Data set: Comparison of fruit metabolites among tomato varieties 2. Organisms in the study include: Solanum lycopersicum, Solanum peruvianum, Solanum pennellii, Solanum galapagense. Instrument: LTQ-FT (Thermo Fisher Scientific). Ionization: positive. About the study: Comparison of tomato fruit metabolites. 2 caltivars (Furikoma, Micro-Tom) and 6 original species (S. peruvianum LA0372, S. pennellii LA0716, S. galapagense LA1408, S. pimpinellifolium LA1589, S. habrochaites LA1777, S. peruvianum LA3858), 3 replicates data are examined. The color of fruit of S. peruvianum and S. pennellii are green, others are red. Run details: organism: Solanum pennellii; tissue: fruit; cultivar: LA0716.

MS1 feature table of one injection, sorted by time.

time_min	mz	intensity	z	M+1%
17.37	406.164	4.6e4	-	-
17.37	472.238	2.3e4	-	-
17.37	965.394	2.1e4	-	-
17.37	381.036	1.6e4	-	-
17.37	195.087	1.3e4	-	-
17.40	713.230	7.4e4	-	-
17.40	203.114	3.1e4	-	-
17.42	161.107	8.7e4	-	-
17.42	344.133	3.9e4	-	-
17.42	517.218	3.1e4	-	-
17.42	610.213	1.4e4	-	-
17.45	202.134	1.3e5	-	-
17.45	161.107	8.5e4	-	-
17.45	487.208	5.8e4	-	-
17.45	198.185	1.5e4	-	-
17.48	810.917	1.3e5	-	-
17.48	327.108	1.1e5	-	-
17.48	406.164	8.6e4	-	-
17.48	344.134	8.3e4	-	-
17.48	142.098	5.0e4	-	-
17.48	345.118	2.4e4	-	-
17.48	469.354	1.7e4	-	-
17.48	973.464	1.4e4	2	132
17.51	935.382	2.3e4	-	-
17.51	213.196	1.3e4	-	-
17.53	408.180	1.8e5	1	17
17.53	611.287	1.5e4	-	-
17.56	295.139	5.2e4	-	-
17.56	1219.301	2.1e4	-	-
17.56	610.274	2.1e4	-	-
17.56	573.329	1.9e4	-	-
17.56	1118.723	1.6e4	-	-
17.58	376.042	2.6e4	-	-
17.58	609.291	1.8e4	-	-
17.58	406.207	1.8e4	-	-
17.58	1147.069	1.4e4	-	-
17.61	654.303	1.3e5	1	39
17.61	811.419	6.0e4	-	-
17.61	142.098	4.8e4	-	-
17.64	540.613	2.9e4	-	-
17.64	654.291	2.0e4	-	-
17.66	406.165	1.1e5	-	-
17.66	239.212	1.3e4	-	-
17.66	195.088	1.2e4	-	-
17.66	376.045	1.1e4	-	-
17.69	488.177	1.0e5	1	22
17.69	372.128	4.8e4	-	-
17.69	529.182	3.0e4	-	-
17.69	488.170	1.7e4	-	-
17.72	472.245	7.1e4	1	33
17.72	472.236	1.4e4	-	-
17.72	382.030	1.3e4	-	-
17.74	963.381	5.7e4	1	56
17.74	377.042	5.2e4	-	-
17.74	693.351	3.2e4	-	-
17.74	1102.703	2.5e4	1	39
17.74	224.186	1.7e4	-	-
17.74	274.165	1.6e4	-	-
17.74	308.001	1.2e4	-	-
17.77	726.226	1.3e5	1	32
17.77	372.130	1.0e5	-	-
17.77	307.093	9.6e4	-	-
17.77	376.034	5.3e4	-	-
17.77	551.125	2.5e4	-	-
17.77	355.086	1.4e4	-	-
17.80	236.184	3.5e4	-	-
17.80	913.708	1.8e4	-	-
17.80	393.059	1.7e4	-	-
17.80	239.212	1.6e4	-	-
17.83	1063.298	9.5e4	1	53
17.83	356.110	9.2e4	-	-
17.83	400.161	4.5e4	-	-
17.83	709.183	1.4e4	-	-
17.85	709.200	1.7e5	1	30
17.85	355.109	1.5e5	1	16
17.85	355.113	4.4e4	-	-
17.85	210.160	4.2e4	-	-
17.85	1417.398	3.3e4	1	62
17.85	905.221	2.2e4	-	-
17.88	747.157	3.1e4	-	-
17.88	728.174	3.1e4	2	68
17.88	913.208	2.3e4	-	-
17.88	731.182	2.2e4	-	-
17.91	210.160	1.5e5	-	-
17.91	559.111	1.8e4	-	-
17.93	388.254	8.9e4	-	-
17.93	416.286	3.1e4	-	-
17.93	987.465	2.2e4	2	123
17.96	307.177	4.9e4	-	-
17.96	857.419	3.8e4	-	-
17.96	387.165	3.4e4	-	-
17.96	810.436	1.2e4	-	-
17.98	179.183	4.3e4	-	-
17.98	389.181	4.0e4	-	-
17.98	236.184	3.7e4	-	-
17.98	406.207	1.4e4	-	-
18.01	353.144	3.6e4	-	-
18.01	374.145	3.1e4	-	-
18.03	381.176	2.6e4	-	-
18.03	609.292	2.1e4	-	-
18.03	403.160	1.3e4	-	-
18.06	609.271	5.8e4	-	-
18.06	379.039	5.0e4	-	-
18.06	381.036	1.6e4	-	-
18.06	309.998	1.2e4	-	-
18.09	142.098	6.0e4	-	-
18.09	236.184	4.3e4	-	-
18.09	330.137	4.3e4	-	-
18.09	810.840	2.7e4	-	-
18.09	810.398	2.6e4	1	44
18.09	415.124	1.7e4	-	-
18.09	610.213	1.2e4	-	-
18.12	610.396	8.6e4	-	-
18.12	534.278	5.5e4	-	-
18.12	610.384	1.4e4	-	-
18.12	469.353	1.3e4	-	-
18.15	472.245	1.7e5	1	23
18.15	227.128	4.6e4	-	-
18.15	378.040	2.4e4	-	-
18.15	294.264	1.9e4	-	-
18.15	207.159	1.4e4	-	-
18.15	308.001	1.3e4	-	-
18.18	389.181	9.5e4	-	-
18.18	406.208	2.7e4	-	-
18.18	198.185	1.8e4	-	-
18.18	389.176	1.5e4	-	-
18.21	343.103	6.9e4	-	-
18.21	540.948	3.3e4	-	-
18.21	312.229	1.6e4	-	-
18.21	541.282	1.5e4	-	-
18.24	711.363	7.2e4	1	33
18.24	1250.638	6.0e4	-	-
18.24	1250.585	1.5e4	-	-
18.24	1094.717	1.4e4	-	-
18.27	1094.560	1.5e5	-	-
18.27	1094.435	1.1e5	2	68
18.27	1095.060	7.7e4	-	-
18.27	1250.782	6.7e4	-	-
18.27	370.171	4.0e4	-	-
18.27	1094.062	2.8e4	-	-
18.27	972.941	2.3e4	-	-
18.27	381.036	1.9e4	-	-
18.27	973.275	1.8e4	-	-
18.27	1250.208	1.7e4	2	127
18.27	1119.730	1.2e4	-	-
18.30	1094.310	9.8e4	2	100
18.30	1250.924	7.9e4	-	-
18.30	1250.496	4.2e4	1	45
18.30	351.125	3.8e4	-	-
18.30	1250.353	3.0e4	1	102
18.30	1138.450	2.0e4	2	80
18.30	1094.397	1.7e4	2	92
18.30	1250.874	1.5e4	3	289
18.33	1094.685	1.8e5	-	-
18.33	1251.067	7.2e4	-	-
18.33	330.138	6.6e4	-	-
18.33	1094.184	5.5e4	1	68
18.33	973.052	2.7e4	-	-
18.36	488.276	1.7e5	1	23
18.36	811.921	2.2e4	-	-
18.36	488.269	2.2e4	-	-
18.36	469.355	1.9e4	-	-
18.36	1094.648	1.8e4	-	-
18.36	382.030	1.3e4	-	-
18.39	377.042	5.2e4	1	24
18.39	540.613	3.8e4	-	-
18.39	472.238	3.4e4	1	17
18.39	245.186	3.3e4	-	-
18.39	707.168	2.3e4	-	-
18.39	143.118	1.4e4	-	-
18.42	330.174	1.8e5	-	-
18.42	654.303	1.3e4	-	-
18.45	232.191	6.4e4	-	-
18.45	388.201	1.8e4	-	-
18.48	697.200	2.7e4	-	-
18.48	689.320	1.8e4	-	-
18.48	308.001	1.3e4	-	-
18.51	432.281	8.3e4	-	-
18.51	1101.700	3.7e4	-	-
18.51	484.201	2.7e4	-	-
18.51	987.969	2.5e4	-	-
18.54	379.039	3.9e4	-	-
18.54	373.113	2.8e4	-	-
18.57	355.099	1.7e5	1	19
18.57	372.130	9.5e4	-	-
18.57	142.098	7.7e4	-	-
18.57	963.382	6.7e4	1	49
18.57	726.227	6.4e4	1	33
18.57	225.149	4.8e4	-	-
18.60	445.135	9.9e4	1	15
18.60	727.212	3.5e4	-	-
18.60	378.039	2.9e4	-	-
18.60	445.129	1.6e4	-	-
18.60	372.126	1.2e4	-	-
18.62	741.301	7.5e4	-	-
18.62	373.114	6.1e4	-	-
18.62	988.472	1.3e4	-	-
18.66	773.399	1.8e5	1	37
18.66	404.229	6.9e4	-	-
18.66	330.138	6.6e4	-	-
